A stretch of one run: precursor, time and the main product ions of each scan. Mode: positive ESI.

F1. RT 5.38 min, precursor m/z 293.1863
82.0876 400; 107.0473 375; 131.0835 408; 136.0892 375; 140.1107 766; 147.1221 375; 149.1319 375; 151.0721 341; 153.0520 466; 153.9739 466; 155.0900 416; 159.1166 325; 160.1344 999; 161.1344 400; 162.1348 400; 195.0833 333; 197.1339 333; 209.1586 333; 215.1746 433; 219.1737 400; 229.1990 533; 230.1710 333; 234.0233 383; 235.1386 333; 246.1217 416; 257.2023 591; 275.2054 325; 276.2003 400

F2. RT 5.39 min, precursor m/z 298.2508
112.0741 49; 113.1169 49; 129.0687 53; 142.0293 52; 153.1259 50; 155.1067 64; 156.1357 73; 159.1166 56; 170.1601 126; 179.1419 52; 190.1327 55; 196.1714 62; 197.1290 162; 201.1318 58; 212.0893 78; 214.1893 54; 224.2363 61; 232.9259 56; 239.2424 55; 241.1593 60; 243.1406 50; 266.2475 999; 267.2495 182; 268.2521 85; 281.1933 53; 283.2039 59; 296.1176 54; 296.1985 109

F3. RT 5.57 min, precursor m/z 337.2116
71.9890 282; 123.0819 228; 131.0127 277; 135.0757 410; 147.0786 237; 153.0576 287; 153.0888 247; 154.0641 391; 161.0623 242; 167.0608 401; 168.0775 653; 169.0847 638; 189.1134 247; 191.1929 366; 202.1033 223; 206.1245 999; 211.1283 232; 213.1857 262; 219.1362 302; 221.1928 228; 249.7994 252; 262.0812 242; 272.1642 232; 275.1599 232; 294.2544 262; 307.2404 223; 327.6591 223; 335.2216 801

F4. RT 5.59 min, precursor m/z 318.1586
93.0729 354; 95.0837 303; 105.0720 320; 115.0421 281; 120.0613 286; 159.1150 651; 162.0941 292; 162.9818 331; 173.1297 348; 174.9144 303; 177.0866 292; 187.1486 629; 193.0861 326; 193.1290 309; 200.1199 309; 209.1206 281; 221.1602 454; 235.2085 281; 237.1133 370; 245.1860 460; 265.1694 354; 275.1969 365; 299.2071 303; 299.9503 337; 301.2158 404; 315.2343 292; 316.1969 999; 316.2273 348

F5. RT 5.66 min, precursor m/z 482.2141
96.9905 344; 134.9981 311; 135.1230 311; 165.0456 337; 166.9733 344; 258.9471 377; 263.1290 337; 275.1129 827; 281.1349 337; 288.1703 304; 300.1743 357; 308.1092 357; 314.1839 298; 315.2180 298; 334.1843 298; 345.1548 311; 358.1685 344; 359.1698 337; 360.1395 304; 384.1759 430; 385.1837 311; 398.1965 476; 405.2599 304; 408.3779 344; 410.1950 999; 464.2364 694; 479.2401 344; 480.2715 403

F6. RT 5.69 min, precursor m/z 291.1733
101.8765 219; 111.0422 357; 121.0268 231; 122.1017 240; 125.0612 235; 135.1143 260; 141.0800 223; 142.1209 309; 145.1037 471; 149.0238 406; 155.0731 231; 155.1057 361; 160.1337 999; 163.1502 244; 177.1355 248; 179.1414 361; 187.1133 240; 191.1419 231; 197.1342 500; 231.1820 260; 241.1962 284; 251.0891 313; 273.2189 321; 277.2149 763; 278.2224 361; 289.1291 341; 289.1677 301; 289.2537 422

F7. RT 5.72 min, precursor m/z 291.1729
95.0838 284; 105.0701 494; 111.0423 278; 117.9951 290; 118.0772 301; 119.0912 278; 132.0465 261; 133.1013 272; 135.0862 346; 138.0699 267; 139.0833 261; 142.1218 272; 144.0922 272; 148.0842 290; 149.0277 516; 155.0745 261; 160.1321 999; 165.0951 290; 168.0731 312; 210.1237 290; 214.2622 352; 221.1155 261; 233.1537 295; 251.1978 267; 273.2148 432; 282.1604 301; 289.1375 312; 289.1696 272

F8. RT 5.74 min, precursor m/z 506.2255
100.0713 749; 133.1025 827; 165.9852 749; 168.0808 999; 172.1183 656; 190.1464 796; 192.9412 765; 211.1128 703; 223.1057 796; 233.1476 640; 236.8992 671; 298.1135 812; 310.1174 656; 340.1981 812; 350.0077 656; 388.1429 781; 404.1238 640; 420.0355 734; 425.0166 718; 434.2040 687; 446.2499 640; 457.2834 796; 459.2596 906; 474.2949 734; 483.2581 874; 485.1582 703; 503.2246 703; 504.2722 827

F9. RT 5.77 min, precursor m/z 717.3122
164.0837 100; 218.9206 100; 223.0979 127; 308.0504 102; 337.1766 108; 339.1922 410; 344.2166 133; 364.2825 111; 373.1838 125; 381.1897 108; 385.2246 111; 390.6714 121; 397.1749 104; 398.2462 108; 400.2012 145; 400.9267 100; 401.1622 999; 402.1688 237; 403.1693 139; 403.2473 123; 404.2366 387; 405.1551 106; 405.2027 106; 419.1740 663; 420.1778 145; 423.1888 131; 558.3098 121; 689.2915 119

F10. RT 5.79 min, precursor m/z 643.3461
327.1920 856; 328.1970 210; 329.1973 33; 339.1924 999; 340.1951 236; 495.8103 34

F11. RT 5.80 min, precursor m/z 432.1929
119.0846 711; 132.0854 347; 133.0842 381; 146.0550 322; 147.0767 305; 169.0857 322; 171.1122 339; 183.9078 466; 187.1406 406; 210.1092 525; 218.0515 398; 226.9586 296; 271.1259 415; 272.1415 322; 296.1141 356; 305.2005 347; 317.9477 296; 369.2593 483; 396.2511 373; 397.2607 347; 415.2824 390; 419.1878 491; 423.1892 296; 429.2643 999; 430.2704 296; 430.3174 440

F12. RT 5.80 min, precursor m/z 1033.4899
339.1928 57; 382.1807 32; 401.1638 999; 402.1670 311; 403.1622 61; 405.1416 35; 405.2020 30; 419.1740 596; 420.1809 175; 421.1776 33; 717.3665 739; 718.3668 417; 719.3726 106

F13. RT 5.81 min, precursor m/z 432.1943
93.0807 374; 121.0992 328; 147.0824 488; 147.1197 358; 155.9727 282; 158.9635 420; 164.1040 366; 226.9586 366; 235.0593 290; 246.2934 297; 267.1106 328; 268.0576 297; 270.1379 343; 272.1317 328; 299.2103 412; 307.1395 366; 311.1659 297; 331.1186 343; 359.1741 282; 363.8230 320; 364.7685 275; 384.1981 404; 388.1743 275; 389.3629 404; 396.2552 999; 397.2637 740; 430.3612 343

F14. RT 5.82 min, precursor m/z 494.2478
145.0997 152; 146.0719 165; 162.0943 146; 172.1209 155; 175.1093 140; 177.0974 171; 177.1477 149; 178.0810 162; 196.0906 298; 200.9484 159; 202.1205 143; 229.1127 168; 311.1729 149; 314.1914 219; 317.2117 571; 320.2079 146; 336.1852 999; 336.2465 149; 336.6851 447; 337.1846 365; 345.1915 162; 346.1984 184; 356.1640 146; 365.1334 143; 391.1754 178; 410.1695 159; 428.1559 178; 479.2210 155

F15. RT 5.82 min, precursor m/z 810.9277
336.1843 167; 336.6866 82; 339.1928 30; 494.2859 999; 494.7888 577; 495.2890 238; 495.7895 82; 496.2856 52; 652.3866 520; 652.8885 421; 653.3885 227; 653.8914 101; 654.3964 61

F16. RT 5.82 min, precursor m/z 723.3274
317.2112 509; 318.2134 98; 339.1926 999; 340.1963 224; 378.2170 51; 407.1791 57; 410.2469 74; 655.3970 51

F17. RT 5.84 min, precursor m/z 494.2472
146.1104 227; 146.9195 210; 162.0993 235; 187.0862 214; 196.0934 218; 218.0824 206; 233.1082 227; 277.1830 214; 280.1588 239; 293.1466 223; 311.1592 290; 317.2092 306; 318.2106 210; 327.6739 206; 336.1817 646; 336.6886 999; 337.1833 201; 338.1792 218; 339.2011 235; 345.1842 302; 345.2773 223; 355.1472 201; 377.2031 210; 378.1775 218; 391.1847 353; 453.2168 218; 474.2039 273; 477.3328 218

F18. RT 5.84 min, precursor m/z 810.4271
317.2086 37; 336.1840 143; 336.6875 77; 494.1995 39; 494.2862 999; 494.7889 594; 495.2899 165; 495.7914 72; 496.2751 56; 652.3872 483; 652.8881 343; 653.3880 200; 653.8919 68; 654.3964 34

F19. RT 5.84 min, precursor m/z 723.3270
183.0574 44; 200.0826 45; 317.2112 836; 318.2138 155; 339.1931 999; 340.1962 281; 341.1960 42; 378.2192 86; 407.1813 99; 410.2462 199; 411.2502 34; 655.3931 46

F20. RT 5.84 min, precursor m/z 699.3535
175.0330 72; 317.2152 118; 339.1923 557; 340.1925 120; 364.7180 83; 365.2140 74; 367.6894 83; 381.1312 148; 381.2053 326; 381.7003 75; 382.7029 999; 383.2079 277; 383.6937 269; 384.2135 137; 385.1906 82; 386.1877 615; 387.1894 269; 388.1767 91; 432.2288 154; 509.2992 82; 540.8056 176; 541.3087 102; 541.8061 162; 542.3112 91; 544.3050 77; 636.5101 96; 662.0645 82; 696.3981 208

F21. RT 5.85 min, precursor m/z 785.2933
155.0894 100; 197.9644 96; 267.1009 112; 317.2280 88; 332.1331 90; 339.1925 875; 340.1938 187; 352.1765 128; 393.1764 104; 432.1875 94; 432.2264 191; 434.2309 116; 455.3116 108; 466.1712 87; 466.2655 98; 466.5364 159; 467.0435 87; 469.0514 124; 469.1517 999; 470.1617 130; 470.1726 326; 470.2787 104; 471.1569 90; 471.2884 167; 472.1830 197; 474.2023 171; 514.2681 88; 773.8761 98

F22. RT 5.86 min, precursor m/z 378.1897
119.0890 55; 134.1006 62; 147.0763 54; 157.1102 54; 159.0137 58; 162.0993 62; 163.1116 59; 179.1472 67; 180.1472 74; 182.0750 128; 183.0556 141; 184.0774 59; 186.0807 67; 200.0832 147; 202.0747 126; 211.0736 57; 219.0619 68; 245.1489 61; 292.1936 76; 307.7082 64; 313.0639 60; 317.2110 80; 336.6839 57; 337.1811 61; 339.1925 999; 340.1578 60; 340.1912 103; 372.1620 58

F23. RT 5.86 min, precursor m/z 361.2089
109.0678 262; 129.0776 224; 131.0812 240; 145.0997 262; 147.0783 214; 147.1149 214; 149.0688 278; 158.9636 251; 164.0760 224; 164.1194 214; 167.0661 230; 179.0674 235; 181.1045 257; 187.0917 235; 191.0996 251; 193.0822 235; 207.0950 251; 209.0839 235; 223.0952 999; 230.1196 224; 234.1147 219; 247.1309 240; 247.1779 342; 252.1257 219; 271.1264 230; 316.1977 230; 318.1677 224; 359.2177 363

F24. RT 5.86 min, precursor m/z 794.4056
102.9801 141; 123.1196 141; 135.0006 141; 210.1641 206; 226.9557 153; 256.1792 144; 275.1133 141; 300.0988 170; 317.2174 382; 336.6735 144; 339.1947 999; 340.1994 265; 401.1578 150; 401.2453 138; 432.2229 329; 433.2353 188; 434.2206 256; 435.2287 229; 476.2163 214; 477.1546 138; 477.2458 226; 479.1906 141; 494.7717 170; 627.0538 138; 722.4142 191; 723.4053 162; 769.4658 141; 777.4167 147

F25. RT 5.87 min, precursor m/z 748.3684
432.2281 999; 433.2306 175; 434.2260 289; 435.2278 62

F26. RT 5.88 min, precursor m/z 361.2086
91.0514 100; 116.0622 106; 119.0827 104; 133.0588 100; 133.0978 170; 145.0978 178; 151.0794 113; 155.0892 102; 161.0926 180; 164.1487 188; 171.1121 119; 173.1350 104; 189.0932 125; 205.0927 217; 208.0914 100; 223.0955 999; 224.1018 184; 253.1443 113; 271.1317 137; 289.1833 125; 315.1910 176; 316.2045 115; 317.1692 166; 317.2120 160; 319.2484 109; 332.1796 209; 350.2076 109; 358.1490 109

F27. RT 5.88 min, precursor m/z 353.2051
109.0262 77; 109.0645 62; 149.0577 55; 163.0746 141; 164.0803 67; 165.0577 124; 165.1582 56; 166.1261 61; 175.0592 56; 179.1844 57; 181.0849 76; 191.0693 92; 197.0751 92; 219.1824 64; 221.1213 84; 223.0959 999; 224.1032 234; 263.1678 66; 289.1744 73; 311.3552 56; 318.2158 61; 320.2371 149; 321.2046 72; 329.1720 94; 336.1879 104; 336.2216 89; 350.1034 60; 351.1064 144

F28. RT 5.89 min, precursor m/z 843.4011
432.2279 999; 433.2313 213; 434.2250 391; 435.2281 79

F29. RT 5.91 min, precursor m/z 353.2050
85.0299 94; 125.1342 122; 155.0891 90; 162.1107 104; 163.0742 172; 163.0986 106; 163.1952 90; 165.1299 92; 168.0960 104; 169.0492 112; 179.0751 156; 181.0849 92; 193.1731 98; 196.0763 94; 205.0956 104; 210.0974 112; 221.1154 232; 222.1998 120; 223.0967 999; 224.1020 242; 240.9272 132; 248.2268 104; 259.1953 126; 294.8073 98; 320.2338 366; 321.2064 312; 321.2371 100; 351.1105 352

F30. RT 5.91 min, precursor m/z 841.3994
432.2264 999; 433.2299 197; 434.2235 329; 435.2274 63

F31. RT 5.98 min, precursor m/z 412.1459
119.0866 273; 149.1001 229; 150.0564 214; 157.1025 234; 183.0585 542; 202.0759 388; 226.9223 229; 256.2552 214; 301.1539 288; 317.6599 219; 327.1837 239; 335.2361 219; 338.7679 249; 350.2520 234; 351.1462 273; 351.1872 234; 353.1719 219; 365.8745 234; 367.2153 258; 369.1584 338; 378.2188 999; 379.2239 467; 380.1293 234; 380.2134 417; 380.2612 283; 394.2688 219; 410.1729 338; 410.2501 512

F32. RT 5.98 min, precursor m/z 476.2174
97.0767 586; 133.0633 448; 137.0539 494; 177.0733 482; 186.0207 586; 199.1135 540; 207.8684 655; 210.1176 666; 212.1325 540; 282.1665 482; 290.2646 574; 297.0947 540; 331.2484 471; 361.1482 528; 361.3978 586; 366.2521 666; 389.1582 494; 396.2073 482; 402.2097 643; 403.2797 551; 430.2137 563; 441.2587 632; 451.2487 999; 452.2339 689; 459.3015 528; 473.1033 460; 473.3587 838; 474.1511 517

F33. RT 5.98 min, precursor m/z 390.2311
115.0505 178; 123.0377 146; 138.1274 259; 139.1132 571; 147.0809 143; 149.0229 230; 157.0826 162; 166.0778 175; 167.0890 311; 172.0971 169; 199.1247 159; 214.1386 399; 215.1196 999; 216.0273 139; 216.1311 240; 217.1207 269; 222.1109 182; 224.1645 188; 232.1473 370; 245.1672 211; 267.1362 156; 285.8513 139; 347.1498 139; 354.2172 444; 355.1654 159; 355.2179 188; 356.2155 246; 388.1803 246

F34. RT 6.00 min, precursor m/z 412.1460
103.0527 445; 149.0955 490; 153.0717 481; 163.1141 445; 164.0744 500; 173.1011 409; 182.0723 400; 183.0591 545; 184.0670 409; 185.0752 372; 188.0808 418; 200.0839 545; 207.1408 381; 241.1500 472; 258.1445 436; 298.1444 372; 309.2422 363; 310.1805 390; 332.2273 390; 374.2264 418; 375.2389 436; 375.8519 472; 378.2205 999; 380.2133 463; 381.0808 445; 384.0851 409; 410.2439 581; 410.2904 409

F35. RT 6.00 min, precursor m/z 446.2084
47.9916 500; 149.0178 635; 158.9585 527; 177.1080 554; 179.0754 527; 191.0419 621; 193.1569 567; 199.1697 500; 209.0896 635; 243.0849 567; 245.1520 554; 255.2692 540; 263.1197 540; 265.1924 540; 279.0675 500; 285.1156 689; 329.2496 621; 360.2684 621; 385.2000 999; 390.2497 527; 398.2778 716; 410.2769 878; 414.4760 540; 427.2631 581; 427.2960 648; 430.4521 891; 443.3055 581; 444.2373 513

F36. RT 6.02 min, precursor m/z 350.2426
95.0820 265; 110.1010 230; 136.9798 265; 137.1311 325; 142.0874 999; 145.1088 280; 147.0788 230; 151.1090 250; 190.1686 240; 200.0883 245; 203.1516 305; 205.1243 245; 207.1830 779; 214.9152 255; 222.1945 240; 223.0952 415; 226.9498 260; 265.2493 255; 273.1897 230; 293.2135 230; 302.1948 240; 303.2312 260; 304.1382 270; 311.1627 235; 335.0512 230; 346.2456 434; 347.1559 359; 347.2582 230

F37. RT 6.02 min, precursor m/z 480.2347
169.0910 546; 182.9729 852; 211.0506 519; 212.1272 559; 222.8920 599; 261.2032 519; 278.2143 746; 289.1241 599; 298.9388 586; 321.0882 493; 348.0929 546; 357.1525 773; 362.8866 559; 373.1071 559; 376.6742 653; 389.1827 546; 399.3072 573; 401.2456 720; 402.2226 666; 412.1813 640; 442.3220 519; 455.8597 559; 460.2924 546; 461.2148 679; 466.2833 626; 476.2601 533; 477.2462 813; 478.2473 999

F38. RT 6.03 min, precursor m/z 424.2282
97.0632 87; 119.0196 97; 133.1008 80; 147.1151 90; 157.0954 82; 161.0986 87; 162.1081 99; 166.0495 80; 176.1060 80; 180.1527 85; 196.0866 221; 197.0742 275; 198.0853 199; 199.0695 216; 216.0924 82; 217.1002 93; 240.0732 76; 252.1449 83; 288.9178 134; 292.8948 88; 306.3558 88; 386.1892 92; 387.2658 83; 392.2350 999; 393.2403 175; 394.2291 304; 395.0567 82; 410.2384 78

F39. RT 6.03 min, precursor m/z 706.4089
130.0379 62; 147.0813 69; 166.0821 64; 178.0042 64; 187.1190 57; 228.1563 68; 246.0814 59; 281.1088 64; 283.0536 71; 316.1895 60; 317.2053 79; 324.1829 68; 339.1902 90; 343.0262 57; 347.1062 76; 360.2553 57; 389.2080 99; 389.2706 121; 390.2014 64; 390.2611 999; 390.3296 59; 391.2625 364; 392.2661 89; 402.2067 96; 412.1804 73; 447.2563 66; 531.2396 62; 658.8336 65

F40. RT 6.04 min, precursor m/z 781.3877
166.0834 38; 174.1052 40; 220.9315 38; 222.1063 59; 224.1174 45; 227.1477 36; 252.1259 41; 257.2217 41; 365.2288 40; 367.6548 40; 369.1288 43; 390.2112 43; 390.2608 999; 391.2639 313; 392.2714 123; 397.3139 46; 412.1795 71; 414.1739 112; 416.1753 116; 416.2564 44; 463.3141 39; 464.2192 56; 465.2299 50; 466.2678 45; 467.5386 37; 615.4111 38; 724.9685 50; 754.2005 47

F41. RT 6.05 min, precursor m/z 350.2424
95.0838 201; 98.1008 220; 109.1020 258; 142.0856 999; 144.1022 455; 155.0769 201; 161.1457 231; 162.1373 181; 179.1791 185; 203.1542 208; 207.1747 366; 213.1249 208; 223.0976 316; 237.1809 201; 271.0758 197; 273.1236 228; 276.2353 208; 277.2458 216; 303.2281 189; 304.2350 208; 311.1202 216; 313.2152 208; 319.1940 212; 322.2439 212; 325.1576 181; 338.1352 185; 348.1378 193; 348.2398 181

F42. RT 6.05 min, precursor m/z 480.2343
105.0680 362; 159.0563 442; 164.0021 433; 192.1461 504; 194.0703 645; 212.1356 389; 218.0735 504; 279.8557 398; 290.1430 362; 302.1347 513; 310.1559 380; 316.1940 362; 320.6566 566; 350.2748 424; 379.1761 362; 386.1816 389; 396.2593 380; 412.1780 769; 413.2495 380; 419.0451 442; 437.1149 380; 442.6939 460; 460.1339 362; 463.3017 380; 477.7065 486; 478.1558 380; 478.2023 663; 478.2557 999

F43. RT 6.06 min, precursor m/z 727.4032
166.0826 191; 175.1093 165; 226.9507 219; 284.1186 169; 297.1660 173; 317.2208 165; 328.9030 180; 335.2075 169; 339.1942 180; 339.2446 187; 340.1954 201; 346.0946 183; 355.2221 183; 360.2481 295; 390.2586 460; 392.8961 169; 404.1117 180; 410.1631 180; 411.1733 288; 412.1797 999; 413.1778 600; 413.2666 212; 414.1736 726; 415.1787 600; 438.9679 191; 447.8240 162; 495.3293 162; 528.2717 198

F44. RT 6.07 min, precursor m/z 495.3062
121.1057 521; 130.1625 447; 131.0880 638; 133.0887 468; 182.1556 447; 210.1063 510; 289.1366 489; 321.1128 648; 323.1303 489; 349.1810 542; 351.1930 627; 361.1978 553; 380.9254 468; 384.1707 478; 388.1830 638; 391.3243 478; 392.2379 468; 396.2276 457; 402.1703 542; 409.0702 500; 415.1729 521; 429.0785 457; 447.1255 564; 452.2346 564; 479.3124 478; 492.4087 999; 493.2642 659; 493.4404 457

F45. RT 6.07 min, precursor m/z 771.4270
145.1044 315; 153.0544 329; 155.0844 329; 160.1245 388; 166.0789 289; 167.0172 342; 193.1181 289; 205.1042 283; 224.1022 342; 226.9483 283; 286.9898 329; 313.2152 289; 339.1970 355; 342.1236 283; 347.1652 289; 371.1839 309; 386.1816 329; 390.2587 999; 400.2036 289; 406.1391 302; 412.1772 375; 436.2169 362; 455.3088 315; 457.2238 296; 461.1887 296; 498.9091 289; 529.8231 362; 724.8713 322

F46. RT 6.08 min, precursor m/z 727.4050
145.0996 270; 166.0815 312; 208.1068 282; 223.0759 294; 273.1237 265; 277.1795 306; 287.1482 300; 301.1440 265; 303.1324 300; 315.1407 259; 316.2082 347; 339.1913 494; 360.2479 406; 361.1941 341; 365.2436 276; 381.2206 282; 390.2583 999; 391.2613 705; 410.1630 288; 412.1809 764; 413.1783 611; 413.2682 376; 414.1716 793; 543.2888 265; 563.7947 276; 643.8594 270; 683.0217 294; 711.2606 288

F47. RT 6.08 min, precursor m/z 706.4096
135.0044 162; 140.0423 118; 141.0730 88; 147.9994 90; 158.9710 92; 166.0849 110; 168.0963 114; 180.9893 92; 222.1116 88; 225.1429 103; 277.2193 107; 287.7824 88; 317.2058 90; 323.1231 99; 329.0834 90; 360.2532 96; 371.1609 107; 383.3523 101; 388.1996 250; 389.2009 112; 389.2604 112; 390.2593 999; 391.2220 88; 391.2622 259; 451.1817 110; 455.0100 99; 500.8797 99; 504.3185 110

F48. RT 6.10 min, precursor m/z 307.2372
90.1066 182; 119.0803 215; 130.0831 182; 130.9628 177; 133.1002 186; 133.9716 215; 135.0815 219; 140.0682 182; 147.1101 169; 149.0240 363; 153.1308 186; 167.0764 223; 168.0808 235; 201.0810 169; 218.8734 190; 244.1468 248; 247.2435 198; 261.2223 169; 264.2310 190; 265.2377 182; 267.2713 223; 283.2374 182; 285.2265 227; 291.2047 182; 297.9005 198; 305.1597 532; 305.2116 999; 305.2394 475

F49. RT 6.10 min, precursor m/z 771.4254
111.0779 512; 195.1389 500; 199.1475 587; 227.0605 500; 293.2045 612; 333.2144 662; 339.1970 549; 378.2741 999; 379.2731 487; 387.1911 487; 387.2850 537; 390.2640 924; 405.2444 687; 406.2701 562; 407.1661 512; 407.9122 512; 424.1802 487; 454.1320 512; 460.3048 524; 473.2426 574; 493.2991 662; 538.1906 599; 584.0891 500; 641.2673 500; 694.8339 524; 700.1724 649; 767.5298 537; 769.4933 574

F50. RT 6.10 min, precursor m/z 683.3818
153.1209 686; 206.1684 553; 215.0842 662; 244.1344 505; 257.1258 493; 269.2054 553; 272.1513 590; 286.9460 529; 291.1606 529; 302.1461 542; 314.1737 542; 316.2330 505; 317.2067 999; 331.2236 529; 340.1871 542; 365.1372 481; 375.1463 493; 378.2664 553; 391.2666 794; 431.2449 542; 485.0267 553; 496.1578 493; 498.2650 746; 519.2928 493; 529.3790 577; 575.2849 493; 609.3499 577; 680.3425 638

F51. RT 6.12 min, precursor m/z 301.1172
95.0800 770; 123.1195 770; 149.0615 688; 149.0931 983; 152.0568 802; 155.0646 737; 157.1227 754; 175.1120 852; 179.1073 819; 189.1629 688; 191.1024 770; 193.1265 787; 200.1567 787; 215.2039 917; 226.9557 672; 231.2075 672; 240.1069 655; 241.1655 802; 243.0570 852; 245.0909 770; 257.2471 672; 258.1445 967; 258.2532 983; 258.2948 999; 280.3120 688; 283.2057 885; 284.1993 721; 297.0736 721

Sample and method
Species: Cyanobacteria
Mass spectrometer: maXis
Preparation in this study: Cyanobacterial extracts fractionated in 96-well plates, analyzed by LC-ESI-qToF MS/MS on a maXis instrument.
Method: LC-ESI-qToF MS/MS, maXis
Title: Cyanobacteria
